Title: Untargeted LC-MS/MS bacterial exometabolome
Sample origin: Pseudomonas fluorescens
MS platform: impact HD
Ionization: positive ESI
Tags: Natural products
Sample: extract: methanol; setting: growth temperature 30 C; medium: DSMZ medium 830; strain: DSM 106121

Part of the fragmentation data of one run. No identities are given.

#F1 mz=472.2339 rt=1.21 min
70.014 (33), 83.012 (14), 83.996 (15), 102.011 (17), 155.047 (18), 180.082 (57), 181.067 (100), 183.081 (38), 199.080 (18), 208.082 (93), 209.068 (46), 229.094 (44), 264.112 (14), 338.119 (19), 344.163 (14), 355.148 (34), 454.222 (75), 455.226 (25)

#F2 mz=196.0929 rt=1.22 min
70.013 (18), 72.885 (5), 84.033 (14), 103.010 (32), 111.943 (6), 120.040 (100), 121.043 (7), 129.064 (5), 130.047 (7), 130.928 (4), 132.921 (46), 142.918 (10), 148.939 (6), 150.934 (62), 151.936 (4), 155.940 (24), 168.947 (12), 173.954 (23)

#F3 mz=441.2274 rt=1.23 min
70.013 (19), 83.995 (3), 116.030 (29), 131.043 (4), 169.102 (100), 170.105 (13), 181.067 (4), 197.101 (51), 198.105 (5), 201.095 (6), 209.067 (4), 227.078 (60), 228.083 (8), 229.092 (6), 245.089 (3), 298.158 (3), 326.157 (22), 327.159 (5)

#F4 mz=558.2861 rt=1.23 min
70.013 (9), 115.046 (11), 136.025 (3), 157.028 (3), 173.098 (18), 198.096 (21), 201.097 (4), 226.095 (64), 227.042 (6), 227.097 (11), 243.086 (19), 244.071 (18), 261.099 (24), 262.099 (4), 341.133 (22), 342.136 (5), 358.160 (100), 359.163 (16)

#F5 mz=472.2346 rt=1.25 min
70.014 (26), 102.010 (30), 129.066 (19), 171.045 (20), 180.082 (77), 181.067 (86), 183.082 (51), 187.077 (17), 199.078 (35), 208.081 (100), 209.066 (45), 227.077 (33), 229.095 (71), 338.119 (32), 344.169 (27), 355.148 (40), 454.225 (86), 455.220 (25)

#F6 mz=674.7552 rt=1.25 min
136.037 (17), 332.129 (27), 358.160 (40), 457.101 (16), 549.203 (17), 558.210 (24), 571.216 (17), 580.711 (20), 602.237 (21), 602.729 (17), 613.211 (19), 643.730 (33), 644.238 (19), 652.746 (34), 653.244 (21), 665.754 (19), 666.251 (22), 674.758 (100)

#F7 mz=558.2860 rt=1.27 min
70.012 (7), 115.045 (13), 133.021 (5), 173.098 (17), 198.097 (22), 201.096 (5), 226.057 (4), 226.094 (63), 227.041 (10), 227.097 (7), 243.085 (18), 244.072 (19), 245.073 (4), 261.100 (21), 262.103 (4), 341.132 (19), 358.161 (100), 359.164 (18)

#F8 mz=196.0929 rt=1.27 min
70.012 (11), 84.032 (10), 98.930 (6), 103.010 (29), 111.942 (8), 120.041 (100), 121.044 (8), 129.956 (12), 130.048 (14), 132.920 (35), 142.917 (17), 147.078 (9), 148.937 (6), 150.934 (68), 151.934 (6), 155.939 (16), 168.947 (9), 173.954 (19)

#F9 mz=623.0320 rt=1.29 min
289.925 (5), 291.921 (4), 331.939 (9), 351.947 (6), 353.944 (4), 393.961 (17), 413.967 (10), 415.963 (12), 455.980 (15), 457.976 (4), 475.987 (18), 477.984 (29), 540.003 (84), 541.006 (9), 558.014 (28), 623.031 (100)

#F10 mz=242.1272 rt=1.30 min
83.996 (86), 84.032 (9), 86.049 (100), 98.930 (68), 102.925 (7), 110.025 (8), 113.068 (11), 116.944 (30), 125.031 (7), 129.027 (12), 134.960 (19), 141.031 (7), 141.066 (14), 169.102 (18), 181.065 (7), 197.100 (78), 198.104 (9), 200.951 (9)

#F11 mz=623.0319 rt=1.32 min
289.924 (5), 331.938 (10), 351.947 (7), 353.943 (5), 393.961 (18), 413.968 (14), 415.964 (12), 455.980 (14), 457.977 (5), 475.987 (22), 477.984 (32), 478.981 (4), 540.003 (82), 541.006 (9), 558.013 (32), 623.032 (100)

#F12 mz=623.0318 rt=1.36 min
289.926 (4), 331.940 (8), 351.947 (6), 353.943 (4), 393.960 (17), 395.958 (4), 413.969 (10), 415.963 (10), 455.979 (14), 457.976 (5), 475.987 (19), 477.984 (31), 540.003 (81), 541.006 (8), 558.013 (32), 559.019 (4), 623.032 (100)

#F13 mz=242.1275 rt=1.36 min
83.996 (100), 85.000 (7), 86.048 (88), 98.930 (37), 110.030 (10), 113.066 (11), 116.944 (26), 134.958 (19), 141.066 (18), 152.072 (10), 152.971 (9), 169.101 (19), 181.069 (10), 185.966 (7), 197.100 (85), 198.103 (8), 200.953 (9), 225.098 (10)

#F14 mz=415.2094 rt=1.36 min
70.013 (29), 102.010 (11), 127.047 (54), 129.064 (8), 132.063 (11), 141.030 (9), 155.047 (100), 159.043 (28), 187.040 (21), 197.101 (20), 243.112 (23), 244.111 (7), 256.109 (16), 284.108 (45), 285.109 (9), 302.119 (10), 316.105 (10), 415.207 (22)

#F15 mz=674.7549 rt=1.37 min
136.040 (31), 275.118 (17), 332.129 (52), 337.091 (16), 358.159 (34), 457.108 (25), 558.207 (26), 580.213 (27), 602.234 (21), 602.732 (20), 621.727 (16), 643.736 (38), 644.228 (27), 652.743 (32), 653.241 (22), 665.753 (31), 666.250 (52), 674.755 (100)

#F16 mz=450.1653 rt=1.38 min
83.996 (21), 86.011 (15), 101.027 (16), 112.037 (11), 113.029 (18), 114.013 (43), 129.064 (16), 131.042 (100), 136.038 (13), 153.032 (15), 156.041 (17), 187.078 (12), 200.074 (13), 215.114 (17), 218.087 (20), 226.096 (12), 244.143 (15), 348.144 (13)

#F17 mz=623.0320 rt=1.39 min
289.926 (5), 331.940 (9), 351.946 (8), 393.959 (17), 413.968 (12), 415.963 (12), 455.979 (16), 457.977 (4), 475.989 (16), 477.983 (33), 478.981 (4), 540.003 (81), 541.005 (9), 558.014 (29), 623.032 (100)

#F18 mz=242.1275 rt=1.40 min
70.013 (9), 83.996 (92), 86.048 (87), 98.931 (100), 110.030 (8), 113.066 (18), 116.945 (41), 120.037 (11), 134.961 (16), 141.066 (18), 152.073 (8), 152.972 (31), 169.104 (20), 185.961 (8), 197.101 (78), 200.954 (9), 200.990 (10), 225.101 (11)

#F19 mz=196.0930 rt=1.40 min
70.013 (13), 84.032 (12), 90.901 (5), 98.930 (5), 103.009 (26), 111.942 (8), 120.040 (100), 121.044 (6), 129.955 (5), 130.047 (11), 132.920 (32), 142.916 (9), 147.077 (6), 148.937 (7), 150.934 (66), 155.941 (16), 168.946 (7), 173.954 (13)

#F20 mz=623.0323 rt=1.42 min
289.925 (5), 331.939 (8), 351.946 (7), 353.942 (4), 393.960 (18), 413.968 (11), 415.963 (12), 455.980 (15), 457.975 (4), 475.987 (21), 477.983 (32), 540.002 (87), 541.005 (9), 558.015 (30), 623.032 (100)

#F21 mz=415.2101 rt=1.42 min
70.013 (55), 102.011 (20), 127.047 (66), 132.065 (17), 141.030 (18), 147.041 (7), 155.047 (100), 156.048 (9), 159.043 (36), 187.042 (23), 197.100 (29), 198.102 (9), 243.111 (41), 244.109 (16), 256.108 (21), 284.106 (54), 302.116 (14), 415.209 (25)

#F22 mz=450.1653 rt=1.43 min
86.012 (17), 86.049 (11), 101.027 (11), 113.029 (10), 114.013 (14), 120.041 (10), 129.063 (15), 131.043 (100), 136.038 (17), 153.031 (9), 156.044 (11), 185.063 (19), 218.088 (23), 244.145 (12), 247.087 (15), 376.125 (9), 406.137 (9), 448.208 (9)

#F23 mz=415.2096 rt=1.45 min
70.013 (37), 86.049 (11), 102.012 (10), 127.047 (70), 129.062 (9), 132.063 (20), 147.041 (15), 155.048 (100), 156.050 (9), 159.042 (23), 187.041 (18), 197.102 (36), 243.111 (23), 256.108 (26), 284.106 (40), 285.107 (12), 302.118 (12), 415.209 (13)

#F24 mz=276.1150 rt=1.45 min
83.996 (17), 91.008 (3), 98.930 (10), 103.010 (5), 116.945 (8), 120.040 (100), 121.044 (6), 132.920 (6), 134.958 (4), 150.933 (5), 152.971 (2), 173.955 (2), 175.055 (3), 186.063 (10), 231.090 (20), 259.087 (3)

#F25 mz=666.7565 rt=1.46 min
457.107 (47), 485.667 (23), 558.208 (66), 558.709 (32), 571.212 (53), 580.215 (38), 602.233 (29), 602.740 (29), 622.024 (49), 622.733 (36), 623.223 (34), 635.734 (33), 636.735 (29), 644.743 (61), 645.245 (33), 657.765 (26), 658.248 (28), 666.760 (100)

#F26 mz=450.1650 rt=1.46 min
86.013 (10), 101.028 (12), 113.028 (9), 114.013 (33), 116.029 (19), 130.048 (12), 131.043 (100), 171.081 (8), 173.062 (9), 185.063 (16), 203.080 (9), 218.088 (27), 292.072 (9), 307.096 (9), 316.116 (9), 332.076 (12), 348.053 (9), 429.136 (9)

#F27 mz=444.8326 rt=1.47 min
114.014 (31), 131.044 (30), 133.023 (13), 169.102 (100), 170.105 (15), 171.045 (24), 183.119 (32), 197.100 (77), 198.102 (17), 211.118 (34), 218.089 (15), 227.079 (16), 232.106 (32), 310.197 (14), 329.167 (87), 330.171 (18), 345.164 (28), 442.258 (35)

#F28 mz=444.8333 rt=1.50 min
70.013 (20), 86.011 (14), 131.043 (33), 133.022 (23), 169.102 (100), 170.104 (37), 171.046 (21), 183.119 (18), 197.100 (84), 198.105 (18), 211.119 (35), 218.088 (21), 232.105 (39), 310.196 (14), 312.138 (17), 329.167 (99), 345.169 (23), 442.257 (44)

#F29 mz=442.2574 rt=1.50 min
70.013 (18), 86.048 (9), 114.013 (9), 116.029 (12), 131.043 (10), 133.024 (8), 169.102 (100), 170.107 (12), 171.045 (8), 183.119 (10), 197.101 (36), 211.116 (15), 227.078 (22), 232.106 (18), 270.124 (7), 326.156 (10), 329.167 (23), 442.256 (7)

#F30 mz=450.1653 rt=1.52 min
83.997 (10), 86.048 (12), 104.008 (25), 114.014 (29), 116.030 (27), 129.063 (13), 130.049 (15), 131.043 (100), 136.040 (16), 141.029 (13), 156.042 (11), 175.074 (20), 185.061 (40), 203.078 (11), 218.088 (28), 247.089 (18), 345.142 (13), 366.121 (11)

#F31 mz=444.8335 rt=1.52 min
70.013 (14), 86.049 (12), 114.013 (17), 131.043 (35), 133.022 (25), 169.101 (90), 170.105 (22), 183.120 (23), 197.100 (70), 211.118 (39), 218.089 (16), 232.106 (21), 312.138 (15), 329.167 (100), 330.170 (23), 345.163 (20), 442.258 (43), 443.260 (13)

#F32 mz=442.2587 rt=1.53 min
70.013 (14), 86.048 (8), 114.015 (10), 116.028 (7), 131.043 (9), 133.023 (7), 169.101 (100), 170.105 (7), 171.043 (7), 183.120 (13), 197.101 (40), 211.117 (17), 227.077 (25), 232.105 (14), 244.106 (7), 329.168 (26), 330.169 (7), 442.257 (8)

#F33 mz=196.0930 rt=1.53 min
70.012 (16), 70.906 (6), 72.886 (6), 84.032 (15), 90.902 (6), 98.930 (5), 103.010 (36), 111.942 (15), 120.041 (100), 121.043 (5), 129.957 (11), 130.047 (8), 132.921 (58), 142.919 (21), 150.934 (83), 155.940 (28), 168.947 (20), 173.954 (31)

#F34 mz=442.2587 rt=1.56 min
70.013 (25), 86.048 (10), 114.013 (13), 116.030 (14), 129.062 (10), 131.044 (18), 133.024 (12), 169.102 (100), 170.107 (11), 183.120 (17), 197.101 (59), 211.119 (21), 227.078 (35), 232.104 (36), 244.105 (12), 312.140 (10), 326.156 (12), 329.169 (35)

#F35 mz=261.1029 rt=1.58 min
70.013 (10), 91.007 (10), 96.000 (6), 98.930 (100), 107.006 (56), 110.029 (9), 113.028 (14), 116.945 (56), 119.008 (7), 134.959 (37), 136.038 (49), 152.973 (17), 154.039 (24), 155.047 (20), 176.978 (10), 188.081 (6), 194.988 (7), 261.103 (6)

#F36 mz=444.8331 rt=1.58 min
86.011 (16), 113.030 (14), 114.013 (14), 131.042 (40), 133.024 (17), 147.042 (21), 169.102 (90), 170.105 (19), 183.119 (32), 197.101 (79), 211.117 (46), 232.105 (22), 244.107 (100), 245.105 (13), 310.197 (15), 329.169 (92), 330.170 (16), 442.258 (36)

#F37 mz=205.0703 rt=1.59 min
91.007 (9), 102.923 (12), 103.010 (44), 110.027 (6), 114.002 (9), 118.978 (6), 120.040 (100), 121.043 (9), 130.026 (16), 131.013 (6), 132.042 (19), 138.981 (17), 140.974 (8), 144.972 (8), 148.047 (6), 162.984 (29), 163.994 (9), 180.997 (12)

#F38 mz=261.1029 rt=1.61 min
70.012 (9), 91.009 (8), 98.930 (63), 107.006 (100), 108.009 (9), 113.029 (15), 116.945 (31), 119.008 (8), 134.959 (20), 136.039 (58), 137.038 (6), 147.010 (6), 152.971 (10), 154.039 (35), 155.047 (34), 188.077 (8), 233.107 (6), 261.106 (6)

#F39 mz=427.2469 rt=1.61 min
70.013 (30), 86.048 (10), 126.015 (13), 129.065 (20), 155.047 (9), 183.119 (100), 184.123 (20), 195.085 (22), 211.119 (61), 212.122 (9), 217.093 (22), 233.125 (23), 308.181 (12), 312.177 (11), 314.155 (30), 330.187 (37), 383.106 (7), 427.246 (36)

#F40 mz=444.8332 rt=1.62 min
70.013 (8), 86.048 (5), 114.015 (8), 130.012 (8), 131.043 (18), 147.041 (26), 169.101 (24), 173.097 (20), 197.100 (26), 211.116 (10), 218.090 (7), 227.078 (10), 232.105 (8), 244.107 (100), 245.109 (16), 261.101 (5), 329.167 (24), 442.255 (6)

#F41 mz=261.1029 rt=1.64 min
70.013 (13), 91.007 (5), 98.930 (35), 107.006 (100), 108.011 (4), 113.029 (21), 116.944 (22), 119.009 (9), 134.959 (13), 136.039 (59), 147.008 (9), 152.973 (5), 153.031 (5), 154.040 (41), 155.047 (29), 188.077 (12), 233.108 (4), 261.102 (9)

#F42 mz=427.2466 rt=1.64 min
70.013 (25), 86.049 (13), 98.015 (12), 126.016 (23), 183.119 (100), 184.121 (9), 195.086 (16), 211.118 (54), 215.114 (8), 217.094 (33), 229.130 (14), 233.125 (20), 308.181 (10), 312.177 (12), 314.154 (22), 330.188 (43), 331.190 (9), 427.247 (44)

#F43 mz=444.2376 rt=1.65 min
70.013 (10), 83.996 (3), 86.048 (7), 114.013 (10), 130.011 (15), 131.043 (11), 147.041 (49), 169.101 (14), 173.097 (25), 183.120 (4), 197.099 (8), 211.117 (4), 227.078 (9), 232.107 (4), 244.107 (100), 245.109 (13), 261.105 (4), 329.166 (6)

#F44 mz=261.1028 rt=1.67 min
70.013 (11), 91.007 (6), 98.015 (6), 98.930 (38), 107.006 (100), 108.009 (9), 113.029 (16), 116.945 (18), 119.008 (9), 134.958 (10), 136.038 (66), 137.042 (5), 147.009 (9), 153.031 (5), 154.039 (36), 155.047 (31), 188.079 (9), 261.103 (12)

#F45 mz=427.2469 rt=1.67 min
70.013 (28), 86.049 (16), 98.016 (12), 126.015 (17), 129.064 (10), 167.085 (10), 183.119 (100), 184.123 (12), 195.083 (14), 211.118 (54), 212.120 (9), 215.115 (7), 217.093 (31), 233.126 (21), 312.175 (13), 314.154 (33), 330.189 (48), 427.248 (56)

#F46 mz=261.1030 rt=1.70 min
70.013 (7), 91.007 (5), 98.930 (31), 107.006 (100), 108.010 (9), 113.029 (15), 116.945 (19), 119.009 (8), 134.959 (13), 136.038 (64), 137.040 (6), 147.008 (6), 152.973 (6), 153.030 (6), 154.040 (37), 155.048 (28), 233.103 (6), 261.103 (9)

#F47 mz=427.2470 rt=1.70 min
70.013 (32), 86.049 (16), 98.015 (11), 126.014 (16), 167.086 (10), 183.119 (100), 184.123 (11), 195.085 (14), 211.118 (62), 215.113 (8), 217.092 (33), 233.125 (21), 312.177 (9), 314.155 (28), 326.192 (9), 330.188 (42), 331.192 (9), 427.246 (48)

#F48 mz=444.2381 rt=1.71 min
70.013 (9), 83.997 (3), 86.047 (5), 114.013 (4), 130.011 (13), 131.043 (6), 147.041 (58), 148.042 (4), 169.101 (8), 173.097 (28), 174.102 (2), 183.118 (3), 198.098 (3), 211.119 (3), 227.077 (13), 244.107 (100), 245.110 (12), 329.165 (3)

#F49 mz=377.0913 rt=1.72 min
72.030 (8), 84.031 (9), 107.005 (7), 110.028 (10), 129.062 (17), 149.024 (23), 175.086 (7), 181.067 (6), 197.098 (6), 208.975 (11), 240.966 (7), 274.956 (7), 292.969 (21), 312.179 (9), 317.067 (9), 333.038 (100), 334.043 (18), 335.076 (18)

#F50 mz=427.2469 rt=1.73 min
70.013 (34), 86.048 (14), 98.015 (15), 126.015 (17), 167.086 (8), 183.119 (100), 184.122 (12), 195.083 (12), 211.118 (46), 217.093 (31), 229.130 (9), 233.127 (22), 312.175 (10), 314.156 (20), 326.196 (7), 330.188 (35), 331.192 (8), 427.247 (42)

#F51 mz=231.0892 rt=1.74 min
118.024 (6), 130.026 (20), 141.034 (2), 142.030 (3), 143.037 (43), 144.043 (10), 146.024 (8), 154.031 (12), 155.038 (3), 156.047 (11), 157.055 (11), 158.062 (100), 159.066 (8), 167.040 (5), 168.049 (29), 169.055 (5), 170.027 (2), 188.042 (2)

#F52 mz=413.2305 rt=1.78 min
70.013 (56), 126.016 (19), 127.048 (18), 167.085 (14), 171.080 (59), 195.085 (26), 199.079 (46), 201.094 (15), 219.108 (85), 220.112 (14), 261.100 (17), 296.140 (19), 314.155 (20), 316.171 (100), 317.176 (22), 331.100 (16), 333.038 (25), 413.234 (70)

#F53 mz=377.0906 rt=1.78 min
110.030 (7), 129.063 (5), 149.024 (7), 151.015 (7), 157.956 (9), 178.950 (5), 208.975 (15), 212.964 (7), 224.972 (5), 226.991 (8), 240.969 (13), 252.950 (5), 274.955 (7), 292.971 (11), 315.028 (9), 333.038 (100), 334.042 (25), 335.078 (11)

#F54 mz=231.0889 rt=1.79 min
117.019 (3), 118.024 (6), 130.027 (18), 142.027 (3), 143.037 (45), 144.043 (12), 146.025 (8), 154.030 (13), 156.047 (15), 157.054 (12), 158.063 (100), 159.066 (11), 167.040 (5), 168.048 (32), 169.054 (6), 170.063 (3), 188.041 (3), 214.061 (2)

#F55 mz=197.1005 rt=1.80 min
70.013 (27), 70.906 (13), 72.886 (18), 90.901 (18), 98.930 (44), 103.011 (15), 116.945 (20), 120.040 (36), 124.073 (31), 132.920 (95), 134.957 (16), 141.102 (12), 142.917 (13), 150.934 (100), 154.040 (65), 155.940 (12), 173.953 (13), 197.099 (25)

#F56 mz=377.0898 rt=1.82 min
116.944 (4), 149.026 (7), 151.013 (7), 196.960 (5), 208.973 (14), 222.954 (5), 226.988 (6), 240.967 (11), 274.954 (4), 292.968 (11), 305.040 (5), 315.025 (10), 319.022 (4), 331.023 (4), 333.038 (100), 334.041 (14), 335.075 (11), 375.051 (4)

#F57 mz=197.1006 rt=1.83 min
70.013 (41), 90.901 (23), 98.015 (27), 98.930 (28), 103.010 (22), 116.944 (29), 120.040 (30), 124.073 (37), 132.921 (77), 134.959 (17), 141.102 (17), 142.918 (17), 150.934 (96), 153.032 (12), 154.039 (100), 169.101 (26), 173.955 (13), 197.101 (47)

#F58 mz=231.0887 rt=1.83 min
117.018 (3), 118.024 (5), 130.027 (14), 132.920 (4), 143.037 (44), 144.044 (9), 146.025 (7), 150.935 (4), 154.031 (12), 155.035 (2), 156.047 (14), 157.054 (13), 158.063 (100), 159.065 (9), 167.040 (6), 168.048 (26), 169.055 (4), 214.063 (3)

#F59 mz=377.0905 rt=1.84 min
84.033 (5), 149.024 (5), 151.015 (4), 153.029 (4), 196.962 (7), 208.973 (17), 212.968 (5), 222.958 (4), 226.986 (11), 240.965 (9), 252.950 (5), 261.102 (5), 292.967 (10), 305.042 (6), 315.029 (12), 333.039 (100), 334.040 (15), 335.079 (9)

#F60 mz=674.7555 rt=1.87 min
244.106 (100), 261.102 (16), 304.088 (18), 322.099 (39), 407.193 (36), 413.075 (13), 413.258 (14), 417.179 (44), 418.186 (15), 435.191 (82), 436.194 (13), 457.103 (19), 571.213 (13), 643.737 (27), 644.232 (22), 652.742 (22), 653.241 (15), 674.756 (60)

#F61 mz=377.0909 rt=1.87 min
98.930 (5), 120.040 (6), 129.061 (5), 149.022 (7), 151.014 (7), 157.957 (6), 196.960 (6), 208.973 (10), 226.989 (6), 240.970 (10), 274.956 (5), 292.965 (10), 315.027 (11), 317.066 (6), 331.027 (5), 333.039 (100), 334.045 (15), 335.077 (14)

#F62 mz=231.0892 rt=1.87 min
84.032 (5), 98.931 (7), 118.025 (11), 130.027 (21), 132.922 (8), 143.036 (47), 144.045 (12), 146.023 (10), 150.934 (14), 154.030 (8), 156.048 (19), 157.056 (16), 158.064 (100), 159.068 (8), 168.049 (27), 169.053 (9), 170.066 (9), 188.041 (7)

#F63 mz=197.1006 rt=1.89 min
70.013 (36), 72.029 (10), 90.902 (7), 98.015 (19), 98.930 (10), 100.032 (8), 120.040 (8), 124.073 (33), 132.920 (15), 137.034 (6), 141.102 (15), 150.934 (21), 153.031 (16), 154.039 (100), 155.045 (7), 169.102 (26), 180.073 (7), 197.101 (38)

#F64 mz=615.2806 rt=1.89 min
70.013 (4), 129.064 (10), 150.024 (8), 181.067 (5), 209.066 (7), 222.098 (6), 240.111 (13), 247.089 (100), 248.093 (15), 249.087 (6), 286.121 (4), 351.153 (11), 358.130 (3), 369.166 (17), 376.141 (4), 377.092 (3), 466.225 (5), 615.281 (24)

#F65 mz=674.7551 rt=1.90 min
235.061 (17), 244.107 (100), 304.087 (37), 322.100 (58), 407.196 (41), 417.181 (52), 418.181 (15), 435.192 (94), 436.196 (17), 580.718 (14), 602.736 (14), 643.733 (14), 644.240 (23), 652.744 (25), 653.246 (16), 666.262 (15), 672.312 (14), 674.755 (57)

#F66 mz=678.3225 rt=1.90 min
136.037 (10), 147.041 (15), 235.059 (39), 244.107 (100), 245.111 (12), 294.102 (9), 304.087 (66), 305.091 (10), 322.100 (91), 323.104 (16), 389.183 (27), 390.185 (10), 407.195 (48), 417.180 (59), 418.179 (12), 435.191 (75), 436.195 (11), 678.324 (60)

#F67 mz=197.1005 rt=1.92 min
70.013 (44), 72.030 (11), 98.015 (24), 98.930 (11), 100.031 (10), 116.944 (10), 120.040 (5), 124.072 (35), 132.920 (17), 141.102 (13), 142.917 (5), 150.934 (19), 153.032 (19), 154.039 (100), 155.043 (7), 169.101 (24), 180.071 (6), 197.101 (40)

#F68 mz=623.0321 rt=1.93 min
289.926 (5), 331.939 (8), 351.947 (6), 393.960 (12), 413.967 (9), 415.963 (10), 455.980 (14), 457.977 (4), 475.988 (15), 477.983 (31), 540.002 (77), 541.006 (8), 558.015 (25), 623.032 (100)

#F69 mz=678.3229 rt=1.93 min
147.041 (13), 235.059 (40), 244.107 (100), 245.108 (12), 294.105 (7), 304.087 (63), 305.089 (11), 322.099 (84), 323.105 (14), 357.198 (14), 389.183 (21), 407.195 (52), 408.194 (9), 417.178 (74), 418.184 (17), 435.191 (74), 436.194 (19), 678.320 (69)

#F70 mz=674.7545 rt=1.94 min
235.059 (20), 244.106 (96), 304.086 (40), 322.100 (49), 389.184 (17), 407.194 (46), 417.181 (61), 435.190 (100), 436.194 (15), 457.107 (17), 602.238 (22), 644.236 (18), 652.739 (19), 653.240 (14), 665.748 (19), 666.250 (19), 672.312 (12), 674.756 (50)

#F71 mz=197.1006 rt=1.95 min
70.013 (35), 72.029 (11), 90.900 (5), 98.015 (24), 98.930 (12), 100.030 (11), 116.945 (8), 120.041 (6), 124.073 (35), 132.920 (15), 141.102 (13), 150.934 (16), 153.032 (14), 154.040 (100), 155.042 (7), 169.102 (29), 180.071 (5), 197.101 (39)

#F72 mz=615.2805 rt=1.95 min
70.013 (4), 129.063 (12), 150.023 (11), 181.067 (5), 209.065 (8), 222.098 (7), 240.111 (14), 247.089 (100), 248.092 (13), 249.087 (5), 286.122 (4), 351.153 (11), 358.130 (3), 369.165 (20), 370.168 (4), 376.142 (3), 466.224 (4), 615.281 (24)

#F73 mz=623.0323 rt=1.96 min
289.925 (5), 331.938 (8), 351.947 (6), 353.943 (5), 393.960 (14), 413.967 (10), 415.963 (10), 455.980 (13), 457.975 (4), 475.987 (17), 477.983 (29), 540.003 (80), 541.005 (8), 558.014 (30), 623.032 (100)

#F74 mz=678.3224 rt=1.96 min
147.041 (12), 235.060 (46), 244.107 (100), 245.109 (7), 294.101 (8), 304.087 (62), 305.091 (12), 322.099 (83), 323.099 (11), 357.201 (8), 389.183 (29), 407.193 (46), 408.199 (8), 417.180 (69), 418.182 (14), 435.191 (70), 436.195 (15), 678.322 (81)
